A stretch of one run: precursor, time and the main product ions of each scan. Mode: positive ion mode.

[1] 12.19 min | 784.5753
183.9827 100
184.9931 24
185.9766 12
599.4406 11
528.3246 10
463.1499 4
741.4715 3

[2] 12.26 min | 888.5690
828.6221 100
830.5903 93
830.0265 22
842.6498 12
836.4919 5

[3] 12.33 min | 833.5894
773.3919 100
550.2437 58
774.4885 42
505.3862 24
522.2984 21
577.3364 19
649.5143 19
504.4444 15
523.3298 15
647.4746 14
551.5348 13
526.5458 12
650.5664 11
552.5811 11

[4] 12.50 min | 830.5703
770.3779 100
771.3505 89
646.3828 11
647.4376 10
769.3807 6

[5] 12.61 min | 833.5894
522.4714 100
773.3463 95
551.4907 78
504.3230 74
550.4077 65
523.3381 57
544.4527 52
774.5079 44
184.9104 25
650.7153 23
648.4568 23
505.5001 23
815.5449 20
649.4713 20

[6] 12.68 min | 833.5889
773.6221 100
550.4203 61
551.4140 60
774.5914 56
649.5927 49
522.4346 44
773.1109 38
504.4256 37
772.4719 36
547.3928 28
526.5345 24
552.3323 20
650.4411 19
546.2880 15

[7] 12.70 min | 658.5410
313.2110 100
641.4134 65
311.1866 21
623.4152 18
293.2806 13
337.3358 11
385.2917 11

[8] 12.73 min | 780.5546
183.9726 100
721.5500 19
625.5579 13
600.3770 6
597.6292 5
688.4557 5
524.4562 4

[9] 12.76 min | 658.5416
313.1976 100
641.3768 77
311.1513 23
623.4104 20
337.3242 13
385.3350 12
293.2466 10
339.3792 4
227.2532 4

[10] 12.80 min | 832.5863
550.4658 100
773.4464 100
745.4022 91
772.3647 66
648.5001 42
570.1840 41
528.0906 19
208.0123 17
789.3659 14
624.5455 4

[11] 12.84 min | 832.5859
773.4991 100
772.9484 61
550.4514 57
772.2377 47
591.5040 16
504.5908 14
649.0179 11
522.5005 7
648.2324 6

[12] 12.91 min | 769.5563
628.4086 100
600.4064 33
184.1006 14
627.5068 9
645.5048 6

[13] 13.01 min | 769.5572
628.4432 100
600.4545 33
184.0370 17
645.4560 16
627.8658 7
627.3003 6
599.4054 4
341.3239 3
184.8728 3

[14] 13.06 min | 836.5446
651.4651 100
580.4348 39
738.6028 34
508.3433 26
552.3044 26
776.8315 9
554.1823 9
570.2809 9
373.2702 9
769.2736 8
207.8315 7
341.3567 6
487.2219 5
506.1423 4

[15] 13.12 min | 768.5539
627.4341 100
599.3715 27
184.0404 11
341.3206 8

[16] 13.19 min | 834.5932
747.4701 100
649.3602 72
207.9785 37
627.5566 30
568.2413 25
775.2800 21
775.9842 19
550.2935 18
569.3794 17
523.3241 17
530.8207 16
504.5850 9
524.4086 9
552.2263 8

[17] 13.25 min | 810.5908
183.9924 100
184.9800 34
185.9716 19
528.3543 5

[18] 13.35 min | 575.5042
319.1841 100
263.1450 60
313.2177 54
265.1637 53
237.1328 46
339.2242 44
245.1376 36
501.3996 32
239.0129 29
163.0052 26
148.9921 26
219.0829 24
135.0872 22
175.0186 19

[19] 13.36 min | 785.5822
183.9634 100
184.9812 25
185.9675 13

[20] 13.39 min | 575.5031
319.1964 100
313.1714 72
265.1602 63
263.1570 60
237.1237 60
339.2269 58
501.4163 34
245.1525 33
148.9848 30
163.0140 28
239.0697 25
311.2138 25
219.1139 22
134.9998 22

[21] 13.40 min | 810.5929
183.9646 100
184.9918 32
185.9436 20
526.3713 4

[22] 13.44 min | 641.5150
313.1865 100
311.1655 93
623.3872 67
283.3279 60
293.2874 48
385.2101 40
339.3588 15
213.1580 15
355.3458 15
567.4860 12
359.3780 12
201.1335 10
549.3734 10
367.4006 9

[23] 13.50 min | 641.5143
311.1379 100
313.2626 67
623.4669 64
293.1235 37
283.2753 32
385.2909 24
549.6660 11
269.1219 9
213.2373 8
355.2575 8
211.1946 7
227.1205 7
185.0893 7
367.3538 6

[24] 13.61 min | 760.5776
183.9322 100
184.9432 25
185.9926 10

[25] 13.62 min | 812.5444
627.4194 100
184.0813 20
528.2651 15
185.0052 8
341.3647 7
769.5119 7
714.4080 6
186.1019 5
508.3266 4
463.2549 3

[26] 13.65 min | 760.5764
183.9703 100
184.9892 28
186.0789 10

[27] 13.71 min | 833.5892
773.4520 100
774.4061 50
522.4376 23
551.3683 16
550.4105 15
504.4221 15
649.4594 13
772.8597 9
772.2012 7
549.8607 7
648.6371 7
445.2702 6
627.5330 5
523.3966 5

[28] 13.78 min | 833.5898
773.3220 100
774.3874 40
550.3010 30
504.3281 16
522.3853 16
772.3342 10
649.5886 8
568.2517 7
523.4249 7
551.1882 5
775.0620 5

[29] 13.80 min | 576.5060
320.2462 100
319.2271 92
263.1671 87
265.1259 82
264.2185 72
313.1969 64
237.1294 58
502.5810 57
340.2407 54
245.2397 47
149.0275 44
266.2928 43
339.2083 43
134.9312 42

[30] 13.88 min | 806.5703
183.9624 100
746.3743 34
747.3296 16
622.3530 5
651.5251 4
550.3318 4
745.4040 3

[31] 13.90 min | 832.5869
773.4036 100
772.4218 33
550.6521 14
649.7166 10
550.1388 9
629.5413 5
521.9018 5
327.7144 4
546.3635 3

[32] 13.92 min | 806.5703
183.9670 100
746.3559 30
747.3685 20
623.3906 4
622.5096 4
651.3756 3

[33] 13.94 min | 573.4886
499.4315 100
319.3016 71
263.1660 67
517.5330 58
481.5263 54
237.2392 52
311.2879 46
313.3023 45
337.2330 43
317.3239 31
148.9613 31
261.2712 27
219.2442 22
163.0565 21

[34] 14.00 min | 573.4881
319.1652 100
499.4098 84
237.1036 70
337.2149 65
263.1310 64
517.3436 63
313.2696 56
311.1950 45
317.2765 34
245.2581 33
481.3918 32
175.0569 31
162.9965 30
135.0732 27

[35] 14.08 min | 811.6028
183.9554 100
184.9724 23
185.9663 12

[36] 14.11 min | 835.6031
775.3655 100
748.4388 55
551.4908 53
650.4786 42
524.4280 37
550.3879 30
776.5632 23
747.5890 21
506.2878 15
737.1523 13
628.3446 13
814.6890 10
835.5955 10
531.2874 10

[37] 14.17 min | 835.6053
748.4814 100
650.5806 95
776.5145 69
550.3372 48
775.5044 47
207.9780 45
551.3516 42
524.2908 41
568.5247 40
506.4819 32
651.6065 28
282.3449 23
527.2881 22
552.4207 21

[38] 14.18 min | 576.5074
319.2094 100
263.1570 65
265.1786 56
313.2007 54
320.1974 54
237.1518 51
264.1675 48
339.2277 45
149.0080 36
314.3355 34
340.2223 32
245.1331 31
135.0101 30
502.4535 30

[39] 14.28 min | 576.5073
319.2014 100
320.2173 66
263.1482 61
237.1089 60
265.1899 58
313.2156 54
339.2247 46
264.1658 38
340.2603 34
134.9653 33
149.0328 32
314.2303 31
266.2049 30
502.4518 29

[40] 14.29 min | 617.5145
599.4229 100
287.1509 39
313.2151 30
269.1210 18
525.3871 17
543.4836 11
361.1655 10
203.2323 7
519.4301 7
189.0351 6
505.4788 6
533.5255 5
339.2989 4
561.4584 4

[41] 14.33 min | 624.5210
463.2852 100
327.1853 40
313.2238 26
314.2133 9
367.1945 7
607.4296 5
293.1390 5
263.0814 5
168.9846 5
171.1102 4
158.9911 4
201.0213 4
213.0754 4
185.1197 4

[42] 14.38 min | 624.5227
463.2820 100
327.1602 38
313.2254 18
314.1997 6
263.1301 5
607.3681 4
367.2368 4
223.0543 3

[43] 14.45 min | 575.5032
313.2383 100
319.1857 97
339.2289 72
263.1149 63
265.1885 58
237.1346 50
501.5169 38
149.0305 37
245.1287 36
163.0096 26
239.0241 26
134.9916 23
219.0654 22
311.1805 19

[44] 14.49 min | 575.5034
319.2120 100
313.2402 89
263.1181 68
339.2369 62
265.1703 50
237.0962 49
245.1269 31
239.1107 27
501.4471 26
163.0253 24
149.0332 23
134.9831 21
219.0998 19
311.1409 17

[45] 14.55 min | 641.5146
313.2053 100
311.1989 96
623.3859 50
293.1584 48
385.2231 27
269.1517 10
283.1705 8
227.0939 8
367.2020 6
213.0884 4
211.1097 4
223.1846 4
237.0985 4
251.1445 4

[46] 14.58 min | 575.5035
319.2205 100
313.1997 84
263.1179 60
339.2236 58
265.1621 47
237.1074 43
245.1369 33
163.0276 24
149.0238 23
501.4467 23
135.0380 21
219.0916 20
311.2008 18
239.0709 17

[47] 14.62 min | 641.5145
313.2102 100
311.1742 92
623.3898 48
293.1844 43
385.2094 25
227.0691 9
269.1102 9
283.1878 8
367.2205 6
213.0697 6
223.0696 5
237.0966 4
211.0778 4
251.0909 4

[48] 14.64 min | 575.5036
319.2118 100
313.1907 77
263.1551 61
339.1849 60
265.1345 42
237.1497 36
245.1280 35
501.4477 32
134.9596 24
148.9839 22
239.0503 22
163.0120 21
219.0872 18
175.0377 16

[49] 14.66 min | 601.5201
319.2140 100
265.2732 73
339.2238 71
263.1689 68
527.4382 63
313.2196 50
439.2971 49
545.4356 44
314.2259 39
245.2251 32
440.3129 31
509.4145 30
337.2198 27
247.1869 25

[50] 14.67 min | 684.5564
428.8918 100
340.9227 22
354.9763 15
267.0718 6

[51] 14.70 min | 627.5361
341.2520 100
465.3194 35
466.3065 17
327.1889 10
269.1689 6
609.4122 5
339.2711 4
203.0731 4
340.2650 3

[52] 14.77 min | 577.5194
265.1726 100
313.2351 36
239.0262 31
247.1849 28
320.2383 24
264.1802 20
321.2019 19
134.9931 19
319.2176 16
149.0399 16
314.2284 14
503.4110 14
340.2827 13
237.1362 13

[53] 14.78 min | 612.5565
313.2607 100
595.5134 99
577.3113 94
339.3673 84
594.6191 79
451.4113 74
327.2401 44
314.2644 35
315.2977 33
465.9160 24
356.9915 23
374.3172 14
577.8182 7
400.0909 6

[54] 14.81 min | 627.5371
341.2787 100
465.3493 85
466.3266 34
327.2050 24
609.3595 9
339.2285 6
328.1905 5
269.1737 5
610.3998 4
340.2278 4
203.1440 4

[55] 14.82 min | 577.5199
265.1664 100
313.1909 35
239.0496 29
247.1904 29
320.2189 25
264.1961 20
319.1653 18
321.2529 18
134.9996 18
149.0208 16
503.4658 14
314.2032 14
263.1932 13
150.9685 11

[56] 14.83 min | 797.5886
628.4249 100
183.9699 65
627.4567 14
184.9437 14
738.2993 7
341.2544 4
510.3833 3
673.5391 3

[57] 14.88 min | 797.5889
628.3990 100
184.0217 68
185.0113 12
627.3208 8

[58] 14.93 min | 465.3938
265.1591 100
126.9547 33
247.1716 24
135.0066 19
120.9683 13
149.0185 13
108.9332 11
321.2103 9
391.2652 8
201.0164 7
162.9960 6
150.9944 6
164.9958 5
123.0005 4

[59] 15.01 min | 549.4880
237.1204 100
313.2349 69
265.2013 69
239.0513 42
219.0873 36
134.9767 34
211.0425 25
149.0193 24
264.2155 22
137.0197 22
247.1603 19
475.5419 14
285.1879 14
293.1477 13

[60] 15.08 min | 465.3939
265.1773 100
126.9305 36
247.1512 29
134.9950 20
120.9622 14
149.0255 12
108.9646 10
321.2293 9
391.2987 8
201.0717 7
163.0245 7
150.9767 6
123.0005 5
177.0397 4

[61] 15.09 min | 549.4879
237.1224 100
313.2386 59
265.1991 57
239.0445 39
134.9955 29
219.1338 27
264.2187 25
149.0227 21
210.9980 18
475.3796 17
247.2512 15
137.0308 13
285.3011 12
293.1783 11

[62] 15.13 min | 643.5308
625.4575 100
313.1982 74
287.1622 44
339.2189 34
387.2639 23
269.1411 16
295.2696 14
361.2099 13
551.4498 11
203.0578 7
369.2086 6
201.0928 5
215.0758 5
189.0076 5

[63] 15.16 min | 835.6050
775.4402 100
550.2530 92
524.3779 63
506.3980 41
551.3589 32
525.3431 30
568.4012 21
507.2347 20
776.3491 19
774.3347 15
651.3262 14
693.4021 8
652.6943 8
569.4731 6

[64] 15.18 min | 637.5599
602.6292 100
620.1909 66
327.1030 36
620.7256 32
619.6261 25
340.3708 16
338.3927 15
310.3793 13
337.3148 8
363.2807 7
311.3640 7
358.9614 7
263.1881 7
164.9031 5

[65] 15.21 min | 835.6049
550.3422 100
524.3353 83
775.3694 81
506.3714 50
551.3763 37
693.3771 28
776.6108 27
568.2649 24
651.4953 20
650.3860 17
525.4137 15
579.2980 8
552.2437 7
774.1130 7

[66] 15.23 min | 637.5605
620.4323 100
602.5936 94
338.3348 27
621.0328 15
591.1362 14
340.3674 13
601.2349 8
375.6732 7
579.2393 7
619.5022 6
275.2727 3

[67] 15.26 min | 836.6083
551.3667 100
776.3878 84
524.4435 73
525.3953 64
506.3614 47
507.3744 46
652.4045 42
550.3853 36
552.2018 29
651.3992 24
777.5755 20
738.5570 18
694.5129 17
570.2924 15

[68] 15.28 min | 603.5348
265.2161 100
339.2415 34
247.1834 27
321.2318 20
264.2453 19
529.4245 17
319.1861 15
320.1945 13
263.1656 13
149.0175 13
340.2907 11
262.1771 10
528.4603 9
162.9981 9

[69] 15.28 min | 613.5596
327.3583 100
578.6566 46
595.9805 46
339.2137 30
201.1657 22
287.0952 20
314.1919 15
305.3108 15
437.4056 14
144.9650 12
338.4127 12
313.3257 11
341.4165 10
173.1362 9

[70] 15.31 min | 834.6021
774.4201 100
775.5278 44
550.3441 33
524.3651 28
650.4750 22
506.2917 15
651.4596 11
693.5184 9
773.4863 7
649.3226 4
817.7401 3
507.6728 3
568.2000 3

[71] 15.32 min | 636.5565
601.4312 100
619.4095 77
339.2418 32
337.1870 28
313.2416 7
618.3535 4
314.2600 4

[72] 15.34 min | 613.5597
327.3810 100
578.5980 44
595.4318 44
313.1544 38
339.2986 19
269.2162 18
596.4797 18
264.2928 17
315.2263 14
347.4080 10
314.3650 9
340.3236 6
325.3110 5
421.3116 5

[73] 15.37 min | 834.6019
774.3488 100
775.4645 33
550.4379 27
524.4078 26
506.1979 15
773.4192 15
693.5190 7
650.4959 5
665.6850 4
568.3771 3

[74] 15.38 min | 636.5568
601.4463 100
619.3815 98
339.2172 33
337.2291 33
313.2793 6

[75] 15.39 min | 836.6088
550.4153 100
551.3771 96
776.2520 95
506.3589 76
651.4370 72
507.4354 69
525.4491 50
524.2793 48
552.3339 34
775.2679 29
776.7819 28
652.4240 22
569.4595 22
650.4495 17

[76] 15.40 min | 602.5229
319.1863 100
265.1833 76
263.1782 69
339.2577 54
527.4514 42
245.1738 33
545.3831 31
337.2083 22
247.1785 21
162.9975 21
509.4112 20
320.2474 20
175.0625 19
528.4446 18

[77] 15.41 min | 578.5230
265.2070 100
247.1579 31
266.1888 29
239.0799 29
313.2585 21
321.2331 17
149.0092 13
134.9870 11
240.0506 10
248.1866 10
503.3842 10
314.2122 10
165.0278 9
504.5255 9

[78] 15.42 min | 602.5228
319.2131 100
265.1732 75
263.1526 65
339.2359 50
527.4481 40
545.4398 31
245.1586 30
149.0455 25
163.0220 23
247.1870 23
337.2455 23
264.1808 22
320.2735 19
546.4709 19

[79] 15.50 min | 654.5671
493.4348 100
465.4248 70
371.3047 52
340.3184 44
636.5580 39
315.3025 37
341.4052 32
339.2871 31
265.1703 31
355.2298 25
297.2078 23
165.1300 21
298.1446 21
464.5550 20

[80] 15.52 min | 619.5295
601.4204 100
527.3970 33
545.5222 21
509.3639 6
583.5494 5
313.2459 4
289.1924 4
345.2492 3
363.3459 3

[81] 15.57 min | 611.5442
576.5801 100
314.2549 38
594.4597 38
313.2731 21
338.3972 18
279.1888 12
328.2192 11
263.0037 10
264.3120 8
255.3071 7
208.1352 7
537.3069 7
326.6825 6
466.4971 6

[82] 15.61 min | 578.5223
265.1711 100
266.2020 41
239.0591 34
247.1823 29
313.2162 23
321.1931 15
135.0273 13
314.1967 13
148.9951 12
504.4368 12
503.4157 12
248.2075 11
240.0520 11
322.2534 8

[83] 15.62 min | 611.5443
594.3380 100
576.6116 82
467.3602 79
466.2678 67
328.3235 44
338.2858 33
329.1833 25
465.3140 22
314.2243 16
264.3159 15
340.4107 12
431.3210 11
429.2727 5

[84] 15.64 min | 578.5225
265.1475 100
266.1690 43
239.0748 27
313.2012 23
247.1856 22
314.3096 15
321.2213 14
248.1835 14
135.0235 13
240.0736 12
149.0370 11
504.4496 9
150.9883 8
503.3417 7

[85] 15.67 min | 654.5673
372.2999 100
339.2702 88
265.2458 72
313.1177 71
371.3458 69
215.1185 67
465.3102 62
340.3839 58
315.2762 54
297.2804 49
295.1176 43
341.3457 42
493.4211 40
196.9998 40

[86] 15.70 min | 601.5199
439.3070 100
440.2927 61
319.2046 56
339.2426 51
327.1687 47
265.1705 43
263.1611 38
527.4347 30
545.4044 26
245.1384 22
337.2026 16
509.4157 15
313.2002 15
247.1991 15

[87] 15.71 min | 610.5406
466.3412 100
313.2467 81
327.3278 81
337.3121 42
575.5541 41
328.3279 37
465.2538 34
593.3624 33
592.6352 11
438.3993 8
478.4956 7
331.2246 6
270.1253 6
339.3262 6

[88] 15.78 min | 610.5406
466.3238 100
327.1508 63
328.2649 51
262.1982 39
465.4385 30
575.6010 30
337.2363 18
339.2413 10
311.3059 10
340.2209 5
355.0461 3

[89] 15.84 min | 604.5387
265.1994 100
247.1475 29
339.2106 28
266.1796 20
321.2365 18
529.4694 15
149.0230 11
264.2272 7
340.2301 7
163.0492 7
150.9981 6
530.4457 6
248.1984 5
319.1845 5

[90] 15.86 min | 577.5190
265.1702 100
313.2264 38
239.0448 33
247.1457 31
321.2164 15
149.0488 13
134.9880 12
503.4469 12
165.1073 11
151.1006 10
162.9866 7
137.0720 6
153.0207 5
264.2269 5

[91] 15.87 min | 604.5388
265.1868 100
339.2220 30
247.1712 29
266.1870 21
321.2253 17
529.4473 14
149.0451 10
264.2537 9
163.0292 8
340.2827 8
530.4489 8
248.1578 6
319.1756 5
263.1898 5

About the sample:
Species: Mus musculus
Mass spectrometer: LTQ-FT Thermo Scientific
Study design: Lipid droplets were isolated from hepatocytes of mice that were fed normal chow, fasted, or fed a high-fat diet. Lipidomic profiles of triacylglycerols and phospholipids were compared to see how nutritional stress changes the lipid droplet lipidome.
Method: phospholipid positive mode LC-MS, FT-ICR
Material: hepatocyte lipid droplets
Treatment: fed high-fat diet
Genotype: wild type
Title: MetaboLights MTBLS26 - GNPS Lipidomic analysis of lipid droplets from murine hepatocytes reveals distinct signatures for nutritional stress.
Repository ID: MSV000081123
